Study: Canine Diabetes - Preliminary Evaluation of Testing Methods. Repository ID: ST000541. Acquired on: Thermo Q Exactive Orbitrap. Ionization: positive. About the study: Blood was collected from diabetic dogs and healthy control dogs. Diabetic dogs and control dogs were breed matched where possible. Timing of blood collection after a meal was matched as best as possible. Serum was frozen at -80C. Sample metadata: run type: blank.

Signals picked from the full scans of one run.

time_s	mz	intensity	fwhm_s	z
553	268.0848	1.4e5	2	-
553	219.1374	1.1e5	2	-
553	143.5513	9.3e4	2	-
553	189.1116	4.7e5	2	1
553	134.5460	1.3e5	2	-
553	251.1846	8.1e4	2	-
553	284.0571	7.7e4	2	-
553	309.1116	6.7e4	2	-
554	268.2113	7.8e4	2	-
554	167.0696	7.1e4	2	-
554	82.0220	5.6e5	1	-
554	88.0756	2.9e5	2	-
555	82.5371	2.9e5	3	-
555	164.1429	6.8e4	3	-
556	90.0084	9.1e4	4	-
556	82.0221	5.5e5	3	-
556	99.0138	2.2e5	20	-
556	441.2448	1.0e5	2	-
557	90.5067	2.3e5	2	-
557	147.0619	7.0e4	3	-
558	83.5168	2.0e5	4	-
558	79.0178	2.2e5	3	-
558	82.0221	5.7e5	6	-
558	217.9979	7.8e4	111	-
558	256.1686	9.0e4	2	1
559	90.5067	2.7e5	2	-
559	79.0177	1.9e5	1	-
559	102.0065	2.9e5	4	-
559	73.5316	1.3e5	3	-
559	205.0596	1.1e5	2	-
560	82.5371	3.4e5	4	-
560	79.0178	2.5e5	2	-
560	102.1417	6.7e4	1	-
560	88.0756	3.1e5	27	-
560	236.1849	2.4e5	3	1
561	131.1065	5.1e5	4	1
561	82.5371	3.0e5	1	-
561	73.0647	1.8e5	4	-
561	88.5089	1.0e5	12	-
561	156.0672	3.2e5	3	2
561	170.0464	3.2e5	2	2
561	83.5168	2.2e5	1	-
561	102.0080	2.2e5	1	-
561	149.5333	1.7e5	2	-
561	241.0674	8.9e4	2	-
561	159.0649	1.6e5	3	-
562	84.0637	3.6e5	15	-
562	245.1377	7.7e4	2	-
562	79.0177	1.9e5	1	-
562	73.5316	1.4e5	2	-
562	82.5371	2.9e5	2	-
563	82.0191	1.1e5	3	-
563	201.1118	1.1e5	4	-
563	126.0049	8.2e4	41	-
563	83.5168	2.2e5	2	-
563	251.1611	2.2e5	2	1
564	82.5371	3.0e5	2	-
564	211.1688	1.2e5	3	-
564	79.0178	2.2e5	2	-
564	99.0137	2.1e5	1	-
564	74.0964	2.4e5	90	-
565	90.5067	2.7e5	3	-
565	79.0178	2.2e5	5	-
565	233.1163	7.2e4	2	-
566	102.0071	2.8e5	3	-
566	82.0221	5.3e5	2	-
567	83.5168	2.2e5	4	-
567	238.1406	6.9e4	2	-
567	73.5316	1.4e5	2	-
567	82.5371	3.1e5	2	-
567	216.1588	1.4e5	2	-
567	198.1484	9.5e4	2	-
567	389.2497	1.5e5	4	1
567	90.0084	1.1e5	3	-
567	367.2680	1.0e5	5	1
568	345.2262	4.3e5	2	1
568	102.0064	2.8e5	4	-
568	212.6034	2.2e5	4	-
568	384.2944	1.7e5	5	1
568	88.5089	9.6e4	7	-
568	214.1219	1.2e5	3	-
568	102.1415	6.8e4	2	-
569	367.2081	2.3e5	4	1
569	441.2448	1.0e5	2	-
569	239.1249	9.3e4	5	-
569	82.0221	5.6e5	4	-
569	155.0593	1.0e5	6	-
569	84.0637	3.2e5	3	-
569	79.0177	2.1e5	1	-
569	327.2156	3.0e5	3	-
570	90.5067	2.9e5	4	-
570	73.5316	1.7e5	6	-
570	91.5044	1.1e5	1	-
570	291.1945	9.5e4	2	-
570	328.2191	7.5e4	3	-
571	79.0177	2.0e5	1	-
571	130.1587	1.2e5	3	-
571	226.0492	7.6e4	83	-
571	91.5044	1.3e5	2	-
571	83.5168	2.2e5	4	-
572	82.0221	5.7e5	2	-
572	441.2446	1.0e5	2	1
572	218.2108	3.7e5	2	1
573	102.0072	2.7e5	3	-
573	82.5371	3.1e5	7	-
573	99.0138	2.2e5	43	-
573	174.9986	6.6e4	4	-
574	79.0178	2.2e5	4	-
574	83.5168	2.0e5	2	-
574	91.5044	1.4e5	2	-
574	117.0278	7.1e4	8	-
575	90.0086	1.0e5	10	-
575	82.5371	3.0e5	8	-
575	90.5067	3.0e5	5	-
575	83.5168	2.1e5	2	-
576	198.1274	7.8e4	4	-
576	179.1061	6.7e4	3	-
576	79.0178	2.2e5	2	-
576	91.5044	1.4e5	2	-
576	90.5485	7.0e4	5	-
577	104.5318	1.5e5	117	-
577	73.5315	1.4e5	1	-
577	223.1686	8.1e4	6	-
577	213.9822	7.9e4	90	-
578	83.5168	2.0e5	3	-
578	91.5044	1.3e5	2	-
578	176.1064	1.1e5	3	-
578	345.2262	2.2e5	2	1
578	214.1221	1.4e5	3	-
578	212.6035	7.2e4	2	-
578	90.5067	3.1e5	4	-
578	367.2079	1.7e5	2	1
578	209.0425	8.4e4	232	-
579	161.0958	1.1e5	3	-
579	102.0068	3.0e5	4	-
579	102.0611	2.9e5	14	-
580	147.0619	2.5e5	17	-
580	82.0220	5.6e5	1	-
580	73.5316	1.3e5	2	-
581	84.0637	3.4e5	12	-
581	102.0067	3.0e5	3	-
581	91.5044	1.4e5	3	-
582	90.5067	3.2e5	4	-
582	255.1561	2.5e5	4	-
582	250.2004	1.0e5	3	-
582	221.1144	6.6e4	3	-
582	233.1741	3.1e5	4	1
582	83.5168	2.1e5	1	-
582	79.0177	1.7e5	2	-
582	77.9985	1.2e5	1	-
583	101.9254	8.0e4	1	-
583	209.1532	6.6e4	3	-
583	83.5168	2.0e5	2	-
583	167.5750	1.0e5	17	-
583	445.2762	6.7e4	2	-
583	73.5316	1.3e5	5	-
583	91.5044	1.2e5	2	-
584	102.0071	2.7e5	2	-
584	90.5036	8.2e4	1	-
584	79.0178	2.0e5	6	-
584	77.9985	1.2e5	5	-
585	211.0959	2.1e5	3	1
585	141.1271	1.9e5	13	-
586	149.0593	2.4e5	2	-
586	166.0516	1.0e5	2	-
586	88.0756	3.0e5	17	-
586	88.5089	1.1e5	28	-
587	90.5067	3.2e5	3	-
587	73.5316	1.5e5	3	-
587	101.9253	1.0e5	3	-
587	102.1412	1.1e5	2	-
587	197.1166	6.9e4	4	-
588	83.5168	2.3e5	3	-
588	215.1270	7.3e4	4	-
588	90.5067	3.3e5	2	-
588	112.0282	8.8e4	17	-
588	82.0221	5.5e5	5	-
588	83.5168	2.0e5	2	-
588	91.5044	1.4e5	2	-
589	102.0068	2.9e5	4	-
590	173.1167	1.3e5	4	-
590	73.5316	1.6e5	7	-
591	162.0672	2.7e5	2	2
591	203.1273	1.5e5	2	-
591	182.5803	7.3e4	2	-
591	82.5371	2.9e5	30	-
592	91.5044	1.6e5	5	-
592	82.0221	5.3e5	2	-
592	102.0067	2.8e5	2	-
593	102.0610	2.9e5	6	-
594	83.5168	2.1e5	1	-
594	84.0637	4.6e5	33	-
594	113.0354	2.5e5	126	-
594	79.0178	2.1e5	13	-
594	442.3364	2.1e5	5	1
595	83.5168	2.1e5	3	-
595	425.3096	7.3e4	4	-
595	90.5036	7.1e4	2	-
595	447.2919	1.1e5	4	-
596	212.6035	6.8e4	2	-
596	223.1686	4.0e5	4	1
596	327.2155	3.0e5	2	1
596	367.2079	2.1e5	3	1
596	263.1610	1.3e5	4	-
596	205.1582	1.3e5	4	-
597	91.5044	1.6e5	2	-
597	92.5223	3.4e5	28	-
597	82.0221	5.4e5	4	-
597	73.5316	1.5e5	3	-
598	200.1640	2.4e5	13	-
598	91.5044	1.5e5	2	-
599	77.9985	1.2e5	27	-
599	152.0161	9.0e4	6	-
599	191.1037	1.6e5	18	-
599	88.0756	2.8e5	2	-
599	90.5067	4.0e5	3	-
599	222.1459	2.8e5	13	-
599	83.5168	1.9e5	1	-
599	158.1899	8.4e4	3	-
600	82.0220	5.4e5	1	-
600	91.5044	1.5e5	1	-
600	88.5088	7.3e4	1	-
600	102.0069	2.9e5	7	-
600	103.0365	2.3e5	270	-
600	90.5038	7.5e4	3	-
600	151.1114	1.7e5	31	-
600	73.5316	1.3e5	2	-
600	252.1561	7.1e4	2	-
601	230.1743	2.3e5	2	1
601	91.5044	1.8e5	1	-
601	119.0853	7.1e4	8	-
601	212.1638	1.0e5	2	-
601	377.1848	2.4e5	2	1
601	187.1325	7.9e4	4	-
601	102.0612	3.0e5	20	-
601	88.0756	2.8e5	8	-
601	83.5168	2.1e5	3	-
602	154.0698	7.9e4	2	-
602	82.5184	7.6e4	5	-
602	216.1952	2.0e5	2	-
602	133.1008	7.0e4	16	-
602	102.0081	1.9e5	2	-
602	238.1770	1.5e5	2	-
603	90.5067	3.9e5	2	-
603	263.1609	2.5e5	3	1
603	223.1686	2.5e5	3	1
603	73.5316	1.5e5	1	-
603	349.2572	1.8e5	2	-
603	214.6189	1.3e5	2	-
603	371.2398	1.0e5	2	-
603	331.2471	8.2e4	2	-
604	237.1091	9.1e4	2	-
604	145.0643	7.7e4	13	-
604	91.5044	1.7e5	2	-
605	90.0085	9.6e4	15	-
605	73.5316	1.3e5	3	-
606	82.0191	1.1e5	4	-
606	83.5168	2.1e5	4	-
606	109.0416	2.5e5	271	-
607	112.0282	8.1e4	10	-
607	82.0220	5.4e5	1	-
607	90.5067	4.3e5	4	-
607	95.0438	2.8e5	55	-
607	91.5044	2.0e5	6	-
607	89.0080	1.4e5	21	-
607	225.1112	1.1e5	2	-
607	102.1410	7.6e4	3	-
607	123.0450	1.3e5	8	-
607	90.5488	7.0e4	11	-
608	90.5067	4.4e5	1	-
608	99.0137	1.8e5	2	-
608	82.0221	5.7e5	7	-
609	88.0756	2.7e5	3	-
610	90.5067	4.4e5	2	-
610	191.1636	4.2e5	2	1
610	296.9697	8.3e4	185	-
611	89.0080	1.4e5	3	-
611	79.0177	2.0e5	7	-
612	90.5067	4.4e5	2	-
612	88.0756	2.9e5	16	-
612	99.0138	1.7e5	4	-
612	114.5582	7.6e4	13	-
612	73.5316	1.5e5	8	-
612	82.0191	1.2e5	6	-
613	101.9253	6.7e4	2	-
613	79.0177	2.0e5	3	-
613	99.0138	1.8e5	11	-
613	90.0085	8.0e4	2	-
614	102.1413	7.7e4	2	-
614	102.0045	1.4e5	2	-
614	180.0441	9.3e4	226	-
614	349.2573	2.1e5	2	1
614	214.6190	1.1e5	2	-
614	167.5751	7.1e4	4	-
615	82.5371	2.5e5	5	-
615	91.5044	1.9e5	8	-
616	73.5316	1.5e5	2	-
616	102.0071	3.0e5	10	-
616	181.0854	7.1e4	4	-
617	82.0220	5.2e5	2	-
617	123.0450	1.3e5	5	-
617	92.5223	3.1e5	11	-
617	83.5168	2.2e5	12	-
618	95.0438	2.9e5	16	-
618	73.5316	1.5e5	3	-
618	103.0313	4.6e5	190	-
619	483.3514	7.5e4	5	-
619	90.5067	4.9e5	7	-
619	83.5168	2.1e5	3	-
619	90.5037	7.8e4	2	-
619	82.5371	2.7e5	4	-
619	237.1465	8.2e4	5	-
620	234.1456	7.2e4	2	-
620	102.0612	3.1e5	6	-
620	90.5486	6.5e4	8	-
620	193.9731	2.0e5	300	-
620	227.1271	1.4e5	2	-
620	249.1089	6.6e4	2	-
621	500.3781	2.1e5	5	1
621	89.0080	1.5e5	10	-
621	90.5067	5.2e5	3	-
621	505.3337	9.0e4	5	1
621	102.0054	2.6e5	2	-
622	73.5316	1.4e5	2	-
622	101.9251	6.8e4	1	-
623	82.5371	2.8e5	4	-
623	387.2727	1.9e5	2	1
623	242.6321	1.1e5	2	-
623	427.2654	2.5e5	2	1
623	91.5044	2.2e5	6	-
623	83.5168	1.9e5	2	-
624	291.2157	2.3e5	4	1
624	313.1974	2.1e5	4	1
624	90.5067	4.8e5	3	-
624	308.2420	1.6e5	4	-
624	102.0068	2.8e5	4	-
625	99.0137	1.8e5	2	-
625	83.5168	2.0e5	1	-
625	123.0451	1.3e5	4	-
626	73.5316	1.4e5	3	-
626	102.0607	3.0e5	3	-
626	102.1417	7.1e4	2	-
626	169.0749	1.7e5	2	-
626	217.1428	1.4e5	2	-
626	144.1379	1.1e5	3	-
626	83.5168	1.9e5	1	-
626	199.1323	1.4e5	3	-
627	102.0068	2.9e5	3	-
627	99.0138	1.6e5	14	-
627	92.5223	3.1e5	24	-
627	95.0438	3.0e5	19	-
627	82.5371	2.9e5	1	-
627	179.1061	7.8e4	3	-
628	82.0192	1.2e5	3	-
628	222.1187	1.7e5	2	2
628	242.6321	5.1e5	2	2
628	387.2729	2.6e5	2	1
628	422.3102	1.8e5	2	1
628	369.2626	6.6e4	2	-
628	82.5371	2.5e5	12	-
628	90.5039	7.9e4	1	-
629	83.5168	2.0e5	3	-
629	91.5044	2.5e5	4	-
629	88.5089	9.5e4	31	-
629	147.0620	8.5e4	2	-
630	173.1167	8.5e4	5	-
630	167.5751	1.2e5	3	-
630	123.0451	1.1e5	2	-
630	251.0632	7.5e4	2	-
631	83.5167	1.8e5	1	-
632	91.5044	2.1e5	3	-
632	237.1463	7.1e4	4	-
632	121.0645	7.3e4	12	-
633	182.5985	1.8e5	2	-
633	136.0212	8.4e4	9	-
633	83.5168	1.9e5	3	-
633	73.5316	1.5e5	11	-
634	106.0287	1.8e5	251	-
635	387.2727	4.1e5	2	1
635	405.2833	3.7e5	2	1
635	422.3100	2.3e5	2	1
635	195.1374	8.5e4	10	-
636	242.6320	3.6e5	2	2
636	222.1187	1.5e5	2	-
636	90.5067	5.7e5	7	-
636	102.0067	2.7e5	3	-
636	83.5168	1.7e5	2	-
636	235.1298	1.1e5	4	-
636	133.0325	7.4e4	9	-
636	230.1741	7.1e4	4	-
637	209.1529	1.9e5	3	1
638	83.5168	2.1e5	3	-
639	89.0080	1.6e5	13	-
639	82.0221	5.2e5	5	-
639	155.1427	2.3e5	8	-
639	601.1878	1.0e5	2	1
640	73.5316	1.5e5	3	-
640	215.1269	6.9e4	4	-
640	123.0452	1.1e5	2	-
640	245.1639	7.0e4	3	-
